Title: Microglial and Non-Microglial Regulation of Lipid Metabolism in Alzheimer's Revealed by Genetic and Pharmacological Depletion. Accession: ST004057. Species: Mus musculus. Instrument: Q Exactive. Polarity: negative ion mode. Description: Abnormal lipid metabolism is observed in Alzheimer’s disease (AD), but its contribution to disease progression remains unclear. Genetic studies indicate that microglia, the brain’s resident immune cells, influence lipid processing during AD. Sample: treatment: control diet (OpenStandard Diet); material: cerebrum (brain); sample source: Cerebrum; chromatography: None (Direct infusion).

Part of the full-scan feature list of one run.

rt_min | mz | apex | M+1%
1.36 | 601.514 | 3.7e4 | -
1.37 | 655.440 | 6.0e4 | -
1.37 | 743.456 | 5.1e4 | -
1.37 | 866.501 | 4.5e4 | -
1.37 | 691.525 | 4.4e4 | -
1.39 | 832.604 | 4.0e4 | -
1.40 | 571.347 | 5.5e4 | -
1.40 | 749.492 | 5.0e4 | -
1.40 | 944.802 | 3.8e4 | -
1.41 | 777.561 | 3.9e4 | -
1.42 | 735.476 | 4.2e4 | -
1.43 | 695.260 | 3.8e4 | -
1.43 | 593.951 | 3.7e4 | 87
1.45 | 728.902 | 4.4e4 | -
1.45 | 798.535 | 3.9e4 | -
1.46 | 917.925 | 4.3e4 | -
1.46 | 896.979 | 4.4e4 | -
1.46 | 720.470 | 4.2e4 | -
1.49 | 699.494 | 4.7e4 | -
1.51 | 791.933 | 5.0e4 | -
1.51 | 765.307 | 4.8e4 | -
1.51 | 593.950 | 4.2e4 | -
1.51 | 916.850 | 3.9e4 | -
1.51 | 738.958 | 3.9e4 | -
1.51 | 581.432 | 3.8e4 | -
1.52 | 724.483 | 5.3e4 | -
1.52 | 784.935 | 4.9e4 | -
1.52 | 879.604 | 4.2e4 | -
1.52 | 678.906 | 3.8e4 | -
1.53 | 741.940 | 7.0e4 | -
1.53 | 760.484 | 4.0e4 | -
1.53 | 806.543 | 4.0e4 | -
1.53 | 838.537 | 3.8e4 | -
1.55 | 785.550 | 4.5e4 | -
1.55 | 618.446 | 4.1e4 | -
1.56 | 957.785 | 5.1e4 | -
1.56 | 966.915 | 4.0e4 | -
1.58 | 634.336 | 5.2e4 | -
1.58 | 601.513 | 4.6e4 | -
1.58 | 826.513 | 3.7e4 | -
1.58 | 730.545 | 3.7e4 | -
1.58 | 871.947 | 3.7e4 | -
1.59 | 798.535 | 4.4e4 | -
1.59 | 568.967 | 3.9e4 | -
1.60 | 748.524 | 8.7e4 | -
1.60 | 680.361 | 3.8e4 | -
1.60 | 892.484 | 3.7e4 | -
1.60 | 604.324 | 5.9e4 | -
1.60 | 813.546 | 3.8e4 | -
1.61 | 724.985 | 5.3e4 | -
1.61 | 586.862 | 4.0e4 | -
1.62 | 760.985 | 4.0e4 | -
1.62 | 892.530 | 3.7e4 | -
1.63 | 747.477 | 4.1e4 | -
1.63 | 828.458 | 4.0e4 | -
1.63 | 796.510 | 3.8e4 | -
1.64 | 609.452 | 5.0e4 | -
1.64 | 727.507 | 4.1e4 | -
1.65 | 632.386 | 4.1e4 | -
1.65 | 862.651 | 4.1e4 | -
1.66 | 880.941 | 3.7e4 | -
1.67 | 577.453 | 9.1e4 | -
1.67 | 768.437 | 5.6e4 | -
1.67 | 751.436 | 4.3e4 | -
1.67 | 817.533 | 4.0e4 | -
1.67 | 774.526 | 4.2e4 | -
1.67 | 860.635 | 4.1e4 | -
1.67 | 843.933 | 3.7e4 | -
1.68 | 585.377 | 6.1e4 | -
1.68 | 678.906 | 5.7e4 | -
1.68 | 794.567 | 4.4e4 | -
1.69 | 711.901 | 3.9e4 | -
1.70 | 773.490 | 4.5e4 | -
1.70 | 836.576 | 4.0e4 | -
1.71 | 828.458 | 4.3e4 | -
1.74 | 580.961 | 1.8e5 | -
1.74 | 608.951 | 1.1e5 | -
1.74 | 574.955 | 9.5e4 | -
1.74 | 703.402 | 4.2e4 | -
1.74 | 918.944 | 4.0e4 | -
1.74 | 752.847 | 1.0e5 | -
1.74 | 656.941 | 4.7e4 | -
1.74 | 924.930 | 4.7e4 | -
1.74 | 674.947 | 4.5e4 | -
1.74 | 739.507 | 4.3e4 | -
1.75 | 651.947 | 7.5e4 | -
1.75 | 811.895 | 7.0e4 | -
1.75 | 920.941 | 4.2e4 | -
1.76 | 982.863 | 4.8e4 | -
1.77 | 720.400 | 4.0e4 | -
1.78 | 956.920 | 9.9e4 | -
1.79 | 909.423 | 1.4e5 | -
1.79 | 791.936 | 6.6e4 | -
1.79 | 851.429 | 5.8e4 | -
1.79 | 801.432 | 5.6e4 | -
1.79 | 957.786 | 4.4e4 | -
1.80 | 780.948 | 8.1e4 | -
1.80 | 741.940 | 7.2e4 | -
1.80 | 595.913 | 5.3e4 | -
1.80 | 986.931 | 5.0e4 | -
1.81 | 971.940 | 4.7e4 | -
1.81 | 634.335 | 4.7e4 | -
1.81 | 794.567 | 4.5e4 | -
1.81 | 586.495 | 4.3e4 | -
1.81 | 628.909 | 5.3e4 | -
1.81 | 730.951 | 4.2e4 | -
1.81 | 674.395 | 4.0e4 | -
1.82 | 560.452 | 1.9e5 | -
1.82 | 590.949 | 1.5e5 | 53
1.82 | 724.944 | 1.1e5 | -
1.82 | 658.948 | 6.3e4 | -
1.82 | 894.941 | 5.6e4 | -
1.82 | 861.891 | 5.6e4 | -
1.82 | 796.444 | 3.9e4 | -
1.83 | 792.934 | 4.7e5 | 10
1.83 | 626.948 | 3.2e5 | -
1.83 | 667.942 | 2.1e5 | -
1.83 | 610.449 | 2.0e5 | -
1.83 | 700.937 | 1.6e5 | -
1.83 | 809.430 | 1.5e5 | 53
1.83 | 890.929 | 1.3e5 | -
1.83 | 883.923 | 1.1e5 | -
1.83 | 990.922 | 1.1e5 | -
1.83 | 974.913 | 1.0e5 | -
1.83 | 910.936 | 9.0e4 | -
1.83 | 748.524 | 8.9e4 | -
1.83 | 824.936 | 8.0e4 | -
1.83 | 551.954 | 7.4e4 | -
1.83 | 917.925 | 6.7e4 | -
1.83 | 575.955 | 5.7e4 | -
1.83 | 743.940 | 5.2e4 | -
1.83 | 866.922 | 5.2e4 | -
1.83 | 818.433 | 4.0e4 | -
1.83 | 846.526 | 4.0e4 | -
1.83 | 568.967 | 3.7e4 | -
1.84 | 692.940 | 7.4e5 | -
1.84 | 709.941 | 4.0e5 | -
1.84 | 892.927 | 3.2e5 | -
1.84 | 624.952 | 1.9e5 | -
1.84 | 676.945 | 1.8e5 | -
1.84 | 959.420 | 1.5e5 | -
1.84 | 691.944 | 9.7e4 | -
1.84 | 966.915 | 5.9e4 | -
1.84 | 906.924 | 5.2e4 | -
1.84 | 934.422 | 5.0e4 | -
1.84 | 685.444 | 4.6e4 | -
1.84 | 613.300 | 4.4e4 | -
1.84 | 645.910 | 4.2e4 | -
1.84 | 901.426 | 3.7e4 | -
1.85 | 826.431 | 1.8e5 | -
1.85 | 950.920 | 7.1e4 | -
1.85 | 776.557 | 7.0e4 | 49
1.85 | 790.550 | 6.2e4 | -
1.85 | 957.922 | 5.8e4 | -
1.85 | 857.929 | 5.4e4 | -
1.86 | 558.953 | 1.1e5 | -
1.86 | 724.483 | 4.8e4 | -
1.86 | 880.942 | 4.4e4 | -
1.89 | 825.929 | 4.8e5 | -
1.89 | 925.922 | 3.7e5 | -
1.89 | 686.855 | 1.0e5 | -
1.89 | 983.916 | 1.0e5 | -
1.89 | 674.947 | 6.2e4 | -
1.89 | 840.932 | 6.2e4 | -
1.89 | 967.922 | 5.3e4 | -
1.89 | 844.944 | 5.1e4 | -
1.89 | 843.933 | 4.8e4 | -
1.89 | 608.941 | 4.5e4 | -
1.89 | 743.456 | 4.1e4 | -
1.89 | 598.359 | 3.7e4 | -
1.89 | 765.307 | 3.7e4 | -
1.90 | 659.944 | 6.0e5 | -
1.90 | 676.441 | 1.7e5 | -
1.90 | 790.936 | 1.7e5 | -
1.90 | 720.857 | 1.7e5 | -
1.90 | 817.932 | 1.2e5 | -
1.90 | 761.898 | 5.9e4 | -
1.90 | 760.484 | 4.8e4 | -
1.90 | 927.933 | 4.6e4 | -
1.90 | 920.940 | 4.2e4 | -
1.91 | 634.946 | 1.8e5 | -
1.91 | 833.927 | 1.0e5 | -
1.91 | 760.439 | 9.8e4 | -
1.91 | 942.419 | 8.4e4 | -
1.91 | 728.557 | 6.5e4 | -
1.91 | 907.924 | 5.0e4 | -
1.91 | 651.443 | 4.8e4 | -
1.91 | 581.432 | 4.6e4 | -
1.91 | 796.511 | 4.0e4 | -
1.91 | 842.588 | 3.9e4 | -
1.92 | 592.947 | 8.3e5 | 8
1.92 | 642.943 | 7.9e5 | -
1.92 | 559.951 | 7.4e5 | -
1.92 | 675.939 | 4.9e5 | -
1.92 | 975.919 | 2.6e5 | 42
1.92 | 991.913 | 2.1e5 | -
1.92 | 776.435 | 1.9e5 | 70
1.92 | 717.938 | 1.8e5 | -
1.92 | 876.427 | 1.8e5 | -
1.92 | 800.931 | 1.7e5 | -
1.92 | 650.941 | 1.4e5 | -
1.92 | 756.934 | 9.2e4 | -
1.92 | 576.447 | 8.3e4 | -
1.92 | 683.936 | 7.1e4 | -
1.92 | 701.439 | 7.0e4 | -
1.92 | 812.541 | 6.4e4 | 53
1.92 | 668.444 | 6.1e4 | -
1.92 | 822.525 | 5.3e4 | -
1.92 | 603.249 | 4.9e4 | -
1.92 | 661.544 | 4.5e4 | -
1.92 | 723.514 | 4.5e4 | -
1.92 | 948.838 | 4.0e4 | -
1.93 | 858.925 | 3.6e5 | -
1.93 | 809.934 | 2.1e5 | -
1.93 | 567.948 | 2.0e5 | -
1.93 | 660.446 | 1.8e5 | -
1.93 | 680.954 | 1.5e5 | -
1.93 | 933.920 | 9.0e4 | -
1.93 | 768.954 | 5.9e4 | -
1.93 | 866.501 | 4.2e4 | -
1.93 | 711.901 | 4.2e4 | -
1.93 | 864.566 | 4.1e4 | -
1.94 | 875.926 | 4.4e5 | -
1.94 | 593.448 | 1.9e5 | -
1.94 | 600.944 | 1.1e5 | -
1.94 | 867.928 | 9.0e4 | -
1.94 | 601.950 | 7.8e4 | -
1.94 | 924.918 | 7.1e4 | -
1.94 | 718.441 | 6.1e4 | -
1.94 | 951.422 | 5.4e4 | -
1.94 | 834.429 | 4.1e4 | -
1.94 | 871.946 | 3.8e4 | -
1.94 | 958.918 | 3.4e5 | -
1.94 | 734.939 | 1.1e5 | -
1.94 | 740.940 | 7.7e4 | -
1.94 | 677.447 | 6.5e4 | -
1.95 | 609.947 | 7.4e5 | -
1.95 | 742.937 | 5.7e5 | -
1.95 | 775.932 | 5.2e5 | -
1.95 | 759.937 | 2.8e5 | -
1.95 | 708.934 | 2.3e5 | -
1.95 | 941.917 | 2.2e5 | -
1.95 | 859.930 | 1.7e5 | -
1.95 | 750.934 | 1.5e5 | -
1.95 | 850.927 | 1.3e5 | -
1.95 | 911.888 | 7.4e4 | -
1.95 | 640.946 | 6.6e4 | -
1.95 | 720.401 | 5.5e4 | -
1.95 | 828.896 | 5.1e4 | -
1.95 | 657.532 | 4.6e4 | -
1.95 | 777.561 | 4.3e4 | -
1.95 | 685.444 | 4.2e4 | -
1.96 | 576.952 | 3.9e5 | -
1.96 | 690.942 | 1.8e5 | -
1.96 | 626.444 | 1.5e5 | 63
1.96 | 658.938 | 1.2e5 | -
1.96 | 585.451 | 8.2e4 | -
1.96 | 693.943 | 6.5e4 | -
1.96 | 910.429 | 4.3e4 | -
1.96 | 806.931 | 4.2e4 | -
1.96 | 703.403 | 4.0e4 | -
1.96 | 901.425 | 3.7e4 | -
1.97 | 796.985 | 5.0e4 | -
1.97 | 818.434 | 4.4e4 | -
1.98 | 725.936 | 5.6e5 | 29
1.98 | 625.942 | 4.2e5 | -
1.98 | 842.930 | 3.7e5 | -
1.98 | 575.945 | 2.9e5 | -
1.98 | 758.931 | 2.7e5 | -
1.98 | 643.445 | 2.5e5 | -
1.98 | 617.945 | 2.2e5 | -
1.98 | 693.444 | 2.0e5 | -
1.98 | 684.942 | 1.5e5 | -
1.98 | 843.431 | 1.3e5 | -
1.98 | 893.427 | 1.3e5 | -
1.98 | 976.421 | 1.1e5 | -
1.98 | 641.946 | 1.0e5 | -
1.98 | 783.930 | 9.5e4 | 72
1.98 | 994.881 | 7.1e4 | -
1.98 | 630.958 | 6.7e4 | -
1.98 | 618.446 | 6.6e4 | -
1.98 | 568.450 | 5.3e4 | -
1.98 | 743.940 | 5.2e4 | -
1.98 | 727.507 | 5.0e4 | -
1.98 | 668.961 | 4.5e4 | -
1.98 | 594.288 | 4.4e4 | -
1.98 | 620.863 | 4.2e4 | -
1.98 | 559.471 | 3.9e4 | -
1.99 | 710.443 | 1.4e5 | -
1.99 | 759.433 | 9.7e4 | -
1.99 | 659.439 | 4.7e4 | -
1.99 | 741.931 | 4.5e4 | -
1.99 | 896.979 | 4.3e4 | -
1.99 | 557.331 | 4.3e4 | -
1.99 | 834.619 | 4.2e4 | -
1.99 | 844.890 | 3.7e4 | -
2.00 | 859.426 | 1.4e5 | 49
2.00 | 643.947 | 5.0e4 | -
2.00 | 658.948 | 4.6e4 | -
2.01 | 856.927 | 1.1e5 | -
2.01 | 916.919 | 6.2e4 | -
2.01 | 851.429 | 5.3e4 | -
2.01 | 581.513 | 3.7e4 | -
2.01 | 808.928 | 3.3e5 | -
2.01 | 900.923 | 1.0e5 | -
2.01 | 920.941 | 4.5e4 | -
2.01 | 749.407 | 4.2e4 | -
2.02 | 908.921 | 3.7e5 | -
2.02 | 743.439 | 2.3e5 | -
2.02 | 726.438 | 1.7e5 | -
2.02 | 778.899 | 5.7e4 | -
2.02 | 961.884 | 5.5e4 | -
2.03 | 841.924 | 1.5e5 | -
2.03 | 791.928 | 8.4e4 | -
2.03 | 874.925 | 6.0e4 | -
2.03 | 944.884 | 5.8e4 | -
2.03 | 884.425 | 5.5e4 | -
2.03 | 993.924 | 4.8e4 | -
2.03 | 591.461 | 4.7e4 | -
2.03 | 685.444 | 4.7e4 | -
2.03 | 841.532 | 3.7e4 | -
2.04 | 767.935 | 1.4e5 | -
2.04 | 751.436 | 5.3e4 | -
2.04 | 967.922 | 3.9e4 | -
2.05 | 888.479 | 5.0e4 | -
2.06 | 944.802 | 4.5e4 | -
2.07 | 942.923 | 2.5e5 | -
2.07 | 711.902 | 5.2e4 | -
2.07 | 674.395 | 4.2e4 | -
2.07 | 567.444 | 3.7e4 | -
2.08 | 926.424 | 1.3e5 | -
2.08 | 635.448 | 6.2e4 | -
2.08 | 595.913 | 4.3e4 | -
2.08 | 796.985 | 4.3e4 | -
2.08 | 878.892 | 4.2e4 | -
2.08 | 803.560 | 4.1e4 | -
2.08 | 584.949 | 2.3e5 | -
2.08 | 992.416 | 9.7e4 | -
2.08 | 892.422 | 8.3e4 | -
2.08 | 728.903 | 5.9e4 | -
2.08 | 628.909 | 5.4e4 | -
2.08 | 609.452 | 5.1e4 | -
2.08 | 620.416 | 4.7e4 | -
2.08 | 735.476 | 4.3e4 | -
2.10 | 891.920 | 1.9e5 | -
2.10 | 842.425 | 6.4e4 | -
2.10 | 656.941 | 4.8e4 | -
2.10 | 788.521 | 4.6e4 | -
2.10 | 651.443 | 4.1e4 | -
2.11 | 774.936 | 6.3e4 | -
2.11 | 940.924 | 4.8e4 | -
2.11 | 772.483 | 4.0e4 | -
2.11 | 578.912 | 3.9e4 | -
2.11 | 822.525 | 3.8e4 | -
2.11 | 792.430 | 3.7e4 | -
2.13 | 748.524 | 9.6e4 | -
2.13 | 922.918 | 4.8e4 | -
2.13 | 609.286 | 4.5e4 | -
2.14 | 793.435 | 1.8e5 | -
2.14 | 724.985 | 4.6e4 | -
2.14 | 816.925 | 4.6e4 | -
2.14 | 645.910 | 4.5e4 | -
2.15 | 975.417 | 3.7e4 | -
2.15 | 703.402 | 4.1e4 | -
2.16 | 909.926 | 1.2e5 | -
2.16 | 683.936 | 5.0e4 | -
2.16 | 901.426 | 4.7e4 | -
2.16 | 624.299 | 4.6e4 | -
2.16 | 864.567 | 4.1e4 | -
2.16 | 806.930 | 3.7e4 | -
2.17 | 747.977 | 4.4e4 | -
2.19 | 748.524 | 9.4e4 | -
2.19 | 934.421 | 4.5e4 | -
2.19 | 633.323 | 4.2e4 | -
2.19 | 720.401 | 3.8e4 | -
2.19 | 559.471 | 3.8e4 | -
2.20 | 674.947 | 4.8e4 | -
2.20 | 967.921 | 4.8e4 | -
2.20 | 828.458 | 4.7e4 | -
2.20 | 957.921 | 4.5e4 | -
2.20 | 803.561 | 4.2e4 | -
2.20 | 735.978 | 4.0e4 | -
2.20 | 862.651 | 3.7e4 | -
2.22 | 892.484 | 4.1e4 | -
2.22 | 601.514 | 3.7e4 | -
2.23 | 788.522 | 5.2e4 | -
2.23 | 772.484 | 4.3e4 | -
2.24 | 896.979 | 4.8e4 | -
2.24 | 747.477 | 4.7e4 | -
2.25 | 658.949 | 3.9e4 | -
2.26 | 975.415 | 5.1e4 | -
2.26 | 678.906 | 3.8e4 | -
2.27 | 959.922 | 8.3e4 | -
2.27 | 733.933 | 7.2e4 | -
2.27 | 760.484 | 5.2e4 | -
2.27 | 813.546 | 4.8e4 | -
2.27 | 774.935 | 4.6e4 | -
2.27 | 684.539 | 4.1e4 | -
2.27 | 841.531 | 3.9e4 | -
2.27 | 568.537 | 3.7e4 | -
